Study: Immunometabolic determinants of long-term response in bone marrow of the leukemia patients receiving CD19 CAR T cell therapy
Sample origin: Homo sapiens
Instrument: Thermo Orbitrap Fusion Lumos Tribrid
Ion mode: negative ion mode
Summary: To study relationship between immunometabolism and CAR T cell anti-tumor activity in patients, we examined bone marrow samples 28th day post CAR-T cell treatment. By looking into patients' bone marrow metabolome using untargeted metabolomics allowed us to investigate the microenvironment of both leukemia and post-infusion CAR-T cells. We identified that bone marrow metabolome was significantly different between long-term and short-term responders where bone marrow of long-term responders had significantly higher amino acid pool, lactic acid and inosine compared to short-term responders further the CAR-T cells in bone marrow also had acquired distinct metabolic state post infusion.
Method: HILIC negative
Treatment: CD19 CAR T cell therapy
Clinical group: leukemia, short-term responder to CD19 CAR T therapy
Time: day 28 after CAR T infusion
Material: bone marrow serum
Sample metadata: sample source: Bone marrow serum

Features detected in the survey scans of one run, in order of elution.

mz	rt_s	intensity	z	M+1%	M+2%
474.964	93	8.4e4	-	-	-
169.018	93	7.9e4	-	-	-
357.101	94	2.8e5	-	-	-
273.146	94	2.6e5	-	-	-
187.040	94	2.5e5	-	-	-
267.091	94	1.7e5	-	-	-
80.965	94	9.1e4	-	-	-
203.973	94	8.1e4	-	-	-
377.233	94	7.9e4	-	-	-
229.058	95	9.6e5	1	15	-
353.034	95	2.3e5	-	-	-
209.045	95	2.2e5	-	-	-
321.207	95	1.9e5	-	-	-
581.241	95	1.7e5	-	-	-
351.164	95	1.5e5	-	-	-
519.370	95	1.4e5	-	-	-
300.084	95	1.3e5	-	-	-
357.265	95	1.3e5	-	-	-
136.040	95	1.3e5	-	-	-
471.349	95	1.2e5	-	-	-
497.349	95	9.7e4	-	-	-
417.265	95	9.0e4	-	-	-
525.380	95	7.6e4	-	-	-
317.249	95	7.6e4	-	-	-
151.040	95	8.0e5	-	-	-
345.280	95	6.2e5	-	-	-
271.191	95	5.0e5	1	14	-
297.207	95	4.8e5	1	20	-
445.296	95	2.6e5	-	-	-
449.328	95	2.2e5	-	-	-
282.979	95	1.4e5	-	-	-
108.022	95	1.2e5	-	-	-
241.073	95	1.1e5	-	-	-
112.999	95	8.7e4	-	-	-
463.307	95	8.3e4	-	-	-
216.034	96	1.0e6	-	-	-
211.059	96	9.2e5	1	12	-
135.045	96	7.9e5	-	-	-
107.050	96	7.9e5	-	-	-
228.160	96	4.0e5	-	-	-
602.347	96	3.6e5	1	41	-
449.131	96	3.4e5	1	25	-
343.086	96	3.3e5	-	-	-
307.130	96	2.7e5	-	-	-
239.075	96	1.9e5	-	-	-
195.045	96	1.8e5	-	-	-
604.362	96	1.5e5	-	-	-
484.735	96	1.4e5	-	-	-
141.965	96	1.3e5	-	-	-
417.338	96	1.3e5	-	-	-
274.024	96	1.3e5	-	-	-
224.075	96	1.2e5	-	-	-
343.264	96	1.2e5	-	-	-
204.067	96	1.2e5	-	-	-
545.205	96	1.1e5	-	-	-
94.995	96	1.1e5	-	-	-
225.060	96	1.1e6	2	23	-
307.192	96	4.8e5	1	21	-
307.028	96	4.2e5	-	-	-
207.066	96	3.3e5	-	-	-
508.341	96	2.3e5	1	34	-
341.966	96	2.3e5	-	-	-
471.729	96	1.5e5	-	-	-
483.729	96	1.4e5	2	79	-
267.160	96	1.4e5	-	-	-
154.099	96	1.3e5	-	-	-
369.265	96	1.2e5	-	-	-
369.228	96	9.7e4	-	-	-
227.071	96	9.1e4	-	-	-
166.994	96	8.7e4	-	-	-
296.021	96	8.6e4	-	-	-
197.082	96	7.7e4	-	-	-
295.192	97	1.0e6	1	16	-
329.234	97	9.8e5	1	21	-
487.343	97	5.9e5	1	35	-
387.185	97	5.4e5	1	25	-
129.052	97	5.3e5	-	-	-
219.077	97	5.0e5	1	16	-
581.366	97	2.9e5	-	-	-
386.985	97	2.9e5	-	-	-
279.099	97	2.3e5	-	-	-
314.103	97	1.4e5	-	-	-
528.310	97	1.1e5	-	-	-
237.077	97	1.0e5	-	-	-
605.407	97	9.3e4	-	-	-
209.118	97	8.9e4	-	-	-
408.967	97	8.3e4	-	-	-
181.051	97	8.3e4	-	-	-
451.307	97	9.0e5	1	35	-
155.071	97	7.9e5	1	10	-
521.349	97	5.9e5	1	34	-
487.274	97	2.5e5	1	34	-
427.262	97	2.2e5	-	-	-
473.288	97	1.8e5	-	-	-
485.744	97	1.5e5	-	-	-
171.078	97	1.4e5	-	-	-
543.331	97	1.0e5	-	-	-
339.218	97	9.3e4	-	-	-
377.270	98	3.5e5	1	30	-
226.068	98	1.6e5	-	-	-
